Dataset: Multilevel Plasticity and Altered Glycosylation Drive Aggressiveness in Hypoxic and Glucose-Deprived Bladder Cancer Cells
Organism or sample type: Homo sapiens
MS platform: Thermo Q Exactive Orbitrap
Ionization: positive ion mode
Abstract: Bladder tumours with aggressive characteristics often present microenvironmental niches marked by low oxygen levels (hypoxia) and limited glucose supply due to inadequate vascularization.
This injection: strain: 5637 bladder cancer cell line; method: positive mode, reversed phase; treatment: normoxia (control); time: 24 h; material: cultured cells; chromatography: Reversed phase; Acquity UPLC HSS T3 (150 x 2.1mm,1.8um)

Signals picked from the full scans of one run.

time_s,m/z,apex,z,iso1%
969,265.9807,1.3e5,-,-
969,178.9459,1.2e5,-,-
969,251.9140,1.2e5,-,-
969,195.9489,1.2e5,-,-
969,141.9519,1.0e5,-,-
969,351.8385,8.0e4,-,-
969,128.9899,7.9e4,-,-
969,126.9720,7.4e4,-,-
970,303.8835,3.1e5,-,-
970,234.9471,1.0e5,-,-
971,130.9262,2.1e5,-,-
971,131.9635,9.2e4,-,-
971,512.4754,8.1e4,-,-
971,193.1587,5.7e4,-,-
972,141.9642,1.4e5,-,-
972,130.9821,1.3e5,-,-
972,113.9512,1.1e5,-,-
972,130.9503,1.0e5,-,-
972,136.0048,9.6e4,-,-
972,119.0495,9.1e4,-,-
974,204.0080,8.9e4,-,-
974,190.9874,8.7e4,-,-
974,128.9119,7.7e4,-,-
974,271.0862,6.8e4,-,-
975,218.0236,9.6e4,-,-
975,139.0206,8.8e4,-,-
975,102.0222,7.6e4,-,-
976,141.9644,1.6e5,-,-
976,105.9556,1.2e5,-,-
977,136.0650,1.8e5,-,-
977,113.9973,1.6e5,-,-
977,131.0075,1.4e5,-,-
977,175.9879,7.8e4,-,-
979,113.9599,1.7e5,-,-
979,113.9769,1.4e5,-,-
979,136.0384,1.3e5,-,-
979,136.0292,1.1e5,-,-
979,98.5157,9.2e4,-,-
979,119.0287,7.8e4,-,-
980,351.8388,7.1e4,-,-
980,144.9662,6.8e4,-,-
981,169.9897,9.7e4,-,-
981,199.0128,8.9e4,-,-
982,138.0280,6.9e4,-,-
984,130.9721,1.4e5,-,-
985,141.9644,1.6e5,-,-
985,102.9481,8.2e4,-,-
985,193.0876,7.4e4,-,-
985,132.0035,7.4e4,-,-
986,210.9327,8.6e4,-,-
986,195.1742,8.5e4,-,-
986,162.9563,7.3e4,-,-
986,143.1431,7.1e4,-,-
987,130.9743,9.3e4,-,-
987,83.0394,7.6e4,-,-
989,80.0253,8.1e4,-,-
989,110.0605,7.5e4,-,-
990,294.8626,5.8e4,-,-
991,99.0142,3.5e5,-,-
991,155.1430,6.6e4,-,-
992,136.0648,2.0e5,-,-
992,135.9805,1.8e5,-,-
992,113.9325,1.6e5,-,-
992,113.9974,1.5e5,-,-
992,130.9277,1.1e5,-,-
992,143.9626,7.1e4,-,-
992,116.9722,6.8e4,-,-
994,183.1744,6.3e4,-,-
995,141.9644,1.7e5,-,-
995,98.5157,7.3e4,-,-
996,219.0313,9.0e4,-,-
996,160.9723,8.3e4,-,-
996,112.0953,6.4e4,-,-
998,130.9698,2.4e5,-,-
998,135.9793,2.2e5,-,-
998,141.9135,1.2e5,-,-
998,104.0428,7.8e4,-,-
998,120.0194,7.3e4,-,-
998,102.0222,7.2e4,-,-
998,528.4987,6.9e4,-,-
998,237.1161,6.6e4,-,-
999,93.0704,8.5e4,-,-
1000,117.9461,8.3e4,-,-
1000,122.0281,7.2e4,-,-
1001,127.0215,8.0e4,-,-
1001,92.5229,6.5e4,-,-
1001,128.9899,6.1e4,-,-
1003,115.5388,6.9e4,-,-
1003,162.0549,6.8e4,-,-
1004,106.0083,5.7e4,-,-
1005,136.0161,2.1e5,-,-
1005,135.9805,1.9e5,-,-
1005,113.9324,1.7e5,-,-
1005,130.9276,1.2e5,-,-
1005,195.1379,6.6e4,-,-
1005,155.1430,6.6e4,-,-
1007,136.0050,1.2e5,-,-
1007,141.9534,9.5e4,-,-
1007,219.1127,8.2e4,-,-
1007,241.0682,6.7e4,-,-
1008,100.9322,6.7e4,-,-
1008,130.0434,6.0e4,-,-
1009,119.0495,6.4e4,-,-
1010,141.9645,1.7e5,-,-
1010,130.9714,1.0e5,-,-
1012,175.1117,6.5e4,-,-
1012,109.0764,6.2e4,-,-
1012,111.0237,6.0e4,-,-
1013,160.9724,9.1e4,-,-
1013,171.1018,8.2e4,-,-
1013,109.0110,6.9e4,-,-
1013,199.0128,5.9e4,-,-
1014,512.4755,9.5e4,-,-
1014,139.0205,8.5e4,-,-
1014,104.0428,6.9e4,-,-
1015,141.9526,1.1e5,-,-
1017,142.0035,1.2e5,-,-
1017,141.9539,8.2e4,-,-
1017,164.0787,6.4e4,-,-
1018,169.9898,8.3e4,-,-
1018,123.0553,7.1e4,-,-
1018,294.8627,6.6e4,-,-
1018,195.1379,6.5e4,-,-
1018,144.9662,5.6e4,-,-
1019,113.9700,1.3e5,-,-
1019,247.9038,7.0e4,-,-
1019,115.9681,6.8e4,-,-
1019,292.0602,5.7e4,-,-
1021,99.0141,3.1e5,-,-
1021,136.0384,1.1e5,-,-
1021,170.1176,9.6e4,-,-
1021,100.0842,7.8e4,-,-
1021,242.0345,7.2e4,-,-
1021,232.0137,6.5e4,-,-
1021,143.1432,6.0e4,-,-
1022,120.0282,6.5e4,-,-
1022,136.0835,6.5e4,-,-
1022,117.1025,6.3e4,-,-
1023,136.0637,2.0e5,-,-
1024,183.1379,7.4e4,-,-
1026,113.9605,1.2e5,-,-
1026,139.0202,7.6e4,-,-
1026,218.0236,7.5e4,-,-
1026,162.9737,7.3e4,-,-
1026,142.0349,6.5e4,-,-
1026,105.0339,6.5e4,-,-
1026,132.0807,5.9e4,-,-
1027,179.1178,6.9e4,-,-
1028,143.1258,8.3e4,-,-
1030,172.1120,6.7e4,-,-
1030,239.9662,6.6e4,-,-
1030,184.0032,6.4e4,-,-
1031,164.1150,7.7e4,-,-
1031,113.9511,6.5e4,-,-
1031,121.0077,5.8e4,-,-
1032,141.9645,1.6e5,-,-
1032,130.9715,1.0e5,-,-
1032,325.9202,6.1e4,-,-
1033,90.0090,2.1e5,-,-
1033,130.9265,1.2e5,-,-
1033,105.0340,7.8e4,-,-
1033,127.0470,6.9e4,-,-
1033,120.0283,6.7e4,-,-
1033,265.9809,6.6e4,-,-
1033,130.9581,5.3e4,-,-
1035,135.9797,2.2e5,-,-
1035,218.0236,5.8e4,-,-
1036,113.9601,1.5e5,-,-
1036,119.0399,6.9e4,-,-
1036,158.0123,6.2e4,-,-
1036,199.0128,5.8e4,-,-
1036,119.0496,5.7e4,-,-
1037,122.0281,8.6e4,-,-
1037,160.9868,7.9e4,-,-
1038,113.9311,2.0e5,-,-
1038,186.0086,7.4e4,-,-
1038,165.9829,5.3e4,-,-
1040,74.5313,7.6e4,-,-
1040,219.1127,7.4e4,-,-
1040,273.8935,6.6e4,-,-
1040,102.9482,6.1e4,-,-
1040,116.9722,5.5e4,-,-
1041,136.0166,2.0e5,-,-
1041,113.9599,1.8e5,-,-
1042,83.0610,6.1e4,-,-
1044,130.9621,8.9e4,-,-
1045,84.0120,7.7e4,-,-
1045,151.0964,6.3e4,-,-
1045,123.0554,6.0e4,-,-
1045,117.1025,5.6e4,-,-
1046,109.0111,6.5e4,-,-
1046,265.9806,6.2e4,-,-
1046,119.9606,6.1e4,-,-
1047,150.0914,8.0e4,-,-
1047,98.5158,7.8e4,-,-
1047,169.9898,7.7e4,-,-
1047,237.1162,5.8e4,-,-
1047,141.9678,5.7e4,-,-
1049,141.9645,1.6e5,-,-
1049,242.0346,7.8e4,-,-
